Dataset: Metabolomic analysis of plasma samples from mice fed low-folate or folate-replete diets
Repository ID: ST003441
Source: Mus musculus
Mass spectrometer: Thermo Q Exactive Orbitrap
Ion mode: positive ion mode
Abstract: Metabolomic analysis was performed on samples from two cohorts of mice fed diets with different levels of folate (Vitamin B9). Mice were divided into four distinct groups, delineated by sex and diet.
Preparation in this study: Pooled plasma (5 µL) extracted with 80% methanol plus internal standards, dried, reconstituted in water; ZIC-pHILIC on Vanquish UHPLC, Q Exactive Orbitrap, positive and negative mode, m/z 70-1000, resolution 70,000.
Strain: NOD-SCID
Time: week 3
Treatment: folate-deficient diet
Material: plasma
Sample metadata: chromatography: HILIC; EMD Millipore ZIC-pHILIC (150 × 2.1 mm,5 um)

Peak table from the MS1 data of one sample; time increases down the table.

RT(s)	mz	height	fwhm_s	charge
507	372.141	1.7e5	9	-
507	276.144	1.5e5	7	-
507	772.581	1.5e5	6	-
507	106.057	1.4e5	12	-
507	126.074	1.1e5	7	-
507	245.113	1.0e5	11	-
508	259.092	7.3e5	9	-
508	271.092	3.6e5	11	-
508	708.325	2.9e5	15	-
508	159.029	2.2e5	15	-
508	853.620	2.2e5	7	-
508	226.092	2.2e5	16	-
508	235.092	1.5e5	9	-
508	126.091	1.4e5	15	-
508	402.271	1.4e5	11	-
509	203.103	4.5e5	14	-
509	988.699	4.4e5	15	-
509	90.055	4.2e5	11	-
509	988.476	3.3e5	14	3
509	262.128	2.3e5	9	-
509	176.128	1.8e5	8	-
509	969.252	1.8e5	6	-
509	305.084	1.8e5	15	-
509	127.050	1.7e5	9	-
509	188.103	1.7e5	9	-
509	803.347	1.6e5	16	-
509	346.161	1.6e5	8	-
509	275.124	1.5e5	13	-
509	272.160	1.3e5	6	-
509	260.124	1.2e5	12	-
509	74.096	1.2e5	26	-
510	203.015	6.7e5	14	-
510	853.432	3.4e5	20	-
510	988.589	3.3e5	22	-
510	181.033	3.2e5	13	-
510	782.778	3.0e5	20	-
510	230.150	2.6e5	20	-
510	230.102	1.8e5	14	-
510	233.063	1.3e5	13	-
510	107.083	1.2e5	12	-
511	344.218	6.2e5	14	1
511	148.097	5.0e5	11	-
511	708.276	4.7e5	15	-
511	278.178	3.0e5	14	-
511	708.230	2.6e5	6	-
511	307.200	1.7e5	33	-
513	676.264	3.5e5	13	-
513	708.183	2.8e5	35	-
513	219.027	2.5e5	18	-
513	826.213	2.4e5	28	-
513	781.251	1.6e5	8	-
513	803.524	1.4e5	11	-
513	146.081	1.1e5	12	-
513	190.108	1.1e5	9	-
514	134.081	4.6e5	13	-
514	743.591	4.6e5	11	-
514	782.831	3.2e5	19	-
514	743.793	2.5e5	18	-
514	292.035	1.5e5	9	-
515	163.060	5.6e5	15	-
515	212.013	3.7e5	26	-
515	166.107	3.6e5	25	-
515	743.639	2.5e5	7	-
515	295.128	1.8e5	6	-
515	147.076	1.3e5	11	-
515	125.090	1.3e5	15	-
515	178.123	1.2e5	41	-
515	252.144	1.0e5	6	-
515	212.129	1.0e5	6	-
516	212.081	3.7e5	26	-
516	318.939	1.8e5	7	-
516	742.289	1.8e5	22	-
516	154.098	1.7e5	9	-
516	206.102	1.3e5	13	-
516	215.103	1.1e5	13	-
516	763.592	1.1e5	11	-
517	212.087	8.2e5	26	-
517	159.051	2.1e5	6	-
517	972.368	1.9e5	11	-
517	247.140	1.9e5	11	-
517	264.108	1.5e5	14	-
517	322.106	1.4e5	7	-
517	844.312	1.3e5	8	-
517	190.071	8.5e4	9	-
518	313.983	4.9e5	8	-
518	248.113	2.2e5	12	-
518	669.179	1.6e5	14	-
518	148.043	1.5e5	10	-
518	853.558	1.5e5	5	-
518	312.987	1.4e5	5	-
520	743.492	2.5e5	13	-
520	874.694	2.5e5	13	-
520	890.331	1.5e5	11	-
520	163.133	9.7e4	9	-
521	338.050	6.2e5	9	-
521	715.063	5.6e5	8	-
521	446.053	4.8e5	8	-
521	336.053	3.3e5	8	-
521	80.948	3.1e5	13	-
521	448.050	2.9e5	8	-
521	179.041	2.3e5	8	-
521	398.058	2.2e5	7	-
521	342.044	2.0e5	8	-
521	782.621	1.8e5	13	-
521	458.025	1.6e5	6	-
521	391.053	1.5e5	8	-
521	284.060	1.4e5	5	-
521	287.044	1.3e5	6	-
521	283.050	1.2e5	5	-
521	249.023	1.2e5	6	-
522	713.065	5.8e5	11	-
522	711.068	5.6e5	8	-
522	340.047	4.6e5	9	-
522	499.057	4.1e5	9	-
522	444.056	3.7e5	9	-
522	782.724	3.4e5	14	-
522	501.054	3.2e5	6	-
522	497.060	3.2e5	7	-
522	717.060	3.0e5	7	-
522	379.051	2.6e5	8	-
522	177.043	2.4e5	8	-
522	709.070	2.4e5	15	-
522	393.050	2.1e5	7	-
522	285.047	2.0e5	7	-
522	130.050	2.0e5	10	-
522	442.059	1.8e5	6	-
522	212.112	1.5e5	18	-
522	219.098	1.4e5	13	-
523	489.123	4.3e5	8	-
523	287.129	3.7e5	8	-
523	300.129	2.5e5	13	-
523	314.207	2.1e5	9	-
523	315.088	2.1e5	6	-
523	276.074	2.0e5	6	-
523	503.051	1.6e5	6	-
524	246.145	6.2e5	14	-
524	85.028	5.7e5	9	-
524	162.076	5.4e5	17	-
524	145.050	5.3e5	10	-
524	234.097	4.7e5	9	-
524	127.039	3.7e5	9	-
524	333.098	2.9e5	7	-
524	368.135	2.1e5	9	-
524	970.919	2.1e5	7	-
524	216.087	2.0e5	9	-
524	256.115	1.9e5	6	-
524	204.087	1.8e5	18	-
524	308.091	1.7e5	12	-
524	873.278	1.6e5	8	-
524	306.202	1.3e5	12	-
524	972.697	1.3e5	6	-
525	213.094	5.8e5	78	-
525	144.066	3.8e5	20	-
525	174.076	2.2e5	8	-
525	872.988	1.6e5	15	-
527	323.000	7.4e5	7	-
527	494.079	6.0e5	7	-
527	154.086	5.4e5	9	-
527	316.205	4.8e5	20	-
527	304.100	4.1e5	10	-
527	84.284	3.0e5	14	-
527	87.399	2.5e5	57	-
527	322.004	2.2e5	7	-
527	161.092	2.2e5	8	-
528	383.115	7.6e5	8	-
528	274.090	5.7e5	8	-
528	219.027	4.7e5	7	-
528	219.134	4.7e5	7	-
528	218.150	3.4e5	5	-
528	221.063	3.1e5	5	-
528	518.114	2.9e5	5	-
528	579.151	2.7e5	8	-
528	675.137	1.9e5	9	-
529	743.691	7.6e5	10	-
529	305.084	6.9e5	14	-
529	743.841	3.9e5	10	-
529	393.106	3.8e5	8	-
529	706.799	3.7e5	6	-
529	487.181	2.9e5	12	-
529	308.114	2.8e5	6	-
529	186.076	2.1e5	8	-
530	759.213	4.5e5	7	-
530	836.608	4.0e5	32	-
530	408.078	3.4e5	7	-
530	704.576	3.4e5	26	-
530	316.706	2.5e5	12	-
530	601.193	2.3e5	8	-
532	84.044	4.4e5	13	-
532	156.128	4.3e5	16	-
532	257.997	3.3e5	7	-
532	259.025	2.5e5	6	-
534	970.809	6.2e5	14	-
534	873.131	6.2e5	7	-
534	988.700	4.9e5	10	-
534	111.055	3.0e5	28	-
534	71.073	2.5e5	6	-
535	361.087	6.5e5	8	-
536	970.587	5.7e5	21	-
536	221.018	4.8e5	12	-
536	82.052	4.3e5	15	-
536	469.197	3.9e5	9	-
536	860.994	3.7e5	12	-
536	214.155	3.4e5	10	-
536	344.168	3.3e5	10	-
536	98.984	2.7e5	14	-
537	970.696	8.2e5	12	-
537	970.253	6.9e5	25	-
537	445.163	6.8e5	15	-
537	156.071	6.7e5	6	-
537	873.229	6.0e5	9	-
537	187.070	5.9e5	13	-
537	72.055	5.0e5	9	-
537	367.164	4.9e5	10	-
537	327.008	2.7e5	12	-
538	468.141	8.6e5	9	-
538	156.084	7.3e5	21	-
538	156.082	6.8e5	19	-
538	87.079	5.3e5	12	-
538	135.096	5.0e5	10	-
538	93.045	4.5e5	8	-
538	117.076	4.2e5	20	-
538	115.050	3.7e5	9	-
539	892.859	4.1e5	7	-
539	86.096	3.7e5	14	-
539	165.095	3.2e5	12	-
539	136.048	3.1e5	12	-
541	873.328	8.0e5	9	-
541	968.250	7.5e5	12	-
541	743.541	7.2e5	13	-
541	192.168	3.1e5	145	-
541	988.810	3.0e5	14	3
541	329.005	2.5e5	16	-
542	156.071	6.6e5	13	-
542	327.140	5.8e5	19	-
542	287.184	5.2e5	13	-
542	743.792	5.0e5	15	-
542	892.716	3.8e5	9	-
542	518.114	2.7e5	13	-
542	140.118	2.4e5	16	-
543	385.003	7.9e5	20	-
543	893.289	5.0e5	16	-
543	457.171	3.2e5	5	-
543	917.995	3.0e5	6	-
544	782.778	4.8e5	8	-
544	114.055	4.1e5	9	-
544	374.091	3.4e5	6	-
544	186.124	3.1e5	28	-
545	970.364	8.1e5	20	-
545	83.060	6.5e5	39	-
545	873.225	3.7e5	8	-
545	657.128	2.5e5	10	-
545	165.081	2.4e5	8	-
546	743.591	5.7e5	17	-
546	252.078	3.9e5	8	-
546	744.490	2.9e5	7	-
546	203.043	2.9e5	8	-
546	403.014	2.8e5	10	-
546	675.137	2.8e5	8	-
546	122.024	2.1e5	12	-
547	217.129	6.7e5	13	-
547	219.027	6.4e5	14	-
547	247.129	6.4e5	12	-
547	406.079	5.9e5	14	-
547	212.085	5.8e5	40	-
547	617.179	4.7e5	29	-
547	170.096	4.2e5	251	-
547	970.141	4.2e5	9	-
547	708.419	3.8e5	8	-
547	435.057	3.4e5	12	-
547	186.106	3.3e5	9	-
547	603.193	3.2e5	8	-
547	579.151	3.2e5	9	-
547	233.113	2.7e5	13	-
547	468.082	2.6e5	12	-
547	322.004	2.6e5	6	-
547	734.568	2.5e5	14	-
549	301.074	8.4e5	13	-
549	383.115	6.9e5	12	-
549	323.000	6.5e5	13	-
549	759.213	6.2e5	15	-
549	744.584	4.6e5	7	-
549	809.585	4.6e5	23	-
549	873.327	4.5e5	8	-
549	156.071	4.4e5	8	-
549	221.063	4.0e5	10	-
549	145.050	3.5e5	9	-
549	704.577	3.1e5	10	-
549	84.285	2.7e5	43	-
549	297.003	2.6e5	6	-
549	811.665	2.5e5	8	-
549	785.650	2.4e5	7	-
549	87.399	2.4e5	37	-
549	398.058	2.1e5	8	-
550	323.095	4.1e5	8	-
550	290.076	4.1e5	14	-
550	487.090	3.9e5	10	-
550	494.079	3.9e5	13	-
550	291.118	3.6e5	10	-
550	162.076	3.6e5	13	-
550	860.871	3.2e5	7	-
550	276.074	3.1e5	7	-
550	419.080	3.1e5	8	-
550	482.134	2.8e5	7	-
550	586.403	2.0e5	14	-
551	200.044	3.3e5	8	-
551	249.144	3.0e5	7	-
551	988.923	2.8e5	7	-
551	708.326	2.7e5	7	-
551	308.091	2.6e5	8	-
552	708.373	4.1e5	12	-
552	970.920	3.5e5	9	-
552	814.628	2.8e5	8	-
552	212.081	2.3e5	10	-
552	335.095	2.2e5	10	-
553	135.055	5.5e5	46	-
553	744.631	5.2e5	26	-
553	873.728	4.4e5	34	-
553	144.066	4.4e5	17	-
553	212.014	2.8e5	41	-
553	212.109	1.7e5	6	-
554	357.107	7.4e5	9	-
554	433.331	3.3e5	175	-
554	215.094	3.1e5	76	-
554	154.100	2.8e5	8	-
554	515.189	2.7e5	5	-
554	172.116	2.6e5	20	-
554	714.326	2.4e5	8	-
556	130.012	6.8e5	12	-
556	968.918	5.3e5	23	-
556	187.070	3.3e5	9	-
557	147.068	3.9e5	16	-
557	970.809	3.8e5	9	-
557	147.086	2.7e5	13	-
558	311.123	6.2e5	14	-
558	315.115	4.2e5	6	-
558	780.549	4.1e5	38	1
558	813.682	3.7e5	24	-
558	893.290	3.6e5	19	-
558	286.151	3.3e5	10	-
559	315.127	5.0e5	8	-
559	110.027	3.1e5	13	-
559	744.489	3.1e5	14	-
559	783.632	2.4e5	25	-
560	358.164	8.0e5	14	-
560	130.056	6.1e5	14	-
560	875.231	5.6e5	30	-
560	177.123	5.6e5	13	-
560	225.054	4.6e5	12	-
560	152.047	4.4e5	128	-
560	316.055	3.6e5	5	-
560	762.243	3.6e5	16	-
560	130.059	3.2e5	9	-
560	130.040	2.8e5	8	-
560	440.206	2.6e5	6	-
560	74.060	2.4e5	22	-
560	294.060	2.3e5	9	-
560	130.067	2.3e5	9	-
560	74.096	1.6e5	17	-
561	681.993	5.2e5	5	-
561	716.422	5.1e5	10	-
561	130.043	3.9e5	12	-
561	875.128	3.6e5	8	-
561	130.034	2.9e5	12	-
561	329.005	2.4e5	117	-
563	663.511	4.3e5	21	-
563	173.092	3.3e5	12	-
563	191.139	3.1e5	12	-
563	316.982	2.1e5	16	-
564	190.119	8.4e5	12	-
564	293.145	4.6e5	9	-
564	522.121	3.4e5	5	-
564	231.134	2.8e5	10	-
564	203.223	2.8e5	17	-
564	80.049	2.4e5	8	-
564	360.213	2.2e5	10	-
565	112.039	4.8e5	37	-
565	155.107	3.6e5	10	-
565	873.227	2.8e5	12	-
565	257.149	2.1e5	103	-
565	142.098	1.9e5	35	-
566	230.150	7.4e5	12	-
566	108.011	4.2e5	12	-
566	970.809	3.7e5	7	-
566	85.028	2.9e5	27	-
566	420.015	2.9e5	16	-
567	167.049	4.3e5	13	-
567	338.155	3.9e5	13	-
567	325.113	3.6e5	12	-
567	836.610	3.1e5	12	-
567	127.039	2.5e5	13	-
567	163.060	2.2e5	6	-
567	400.244	2.0e5	107	-
568	523.048	7.6e5	12	-
568	398.033	6.7e5	14	-
568	873.429	4.6e5	9	-
568	145.050	3.6e5	13	-
568	406.254	3.2e5	15	-
568	708.280	3.1e5	7	-
568	795.057	2.8e5	9	-
568	484.106	2.7e5	16	-
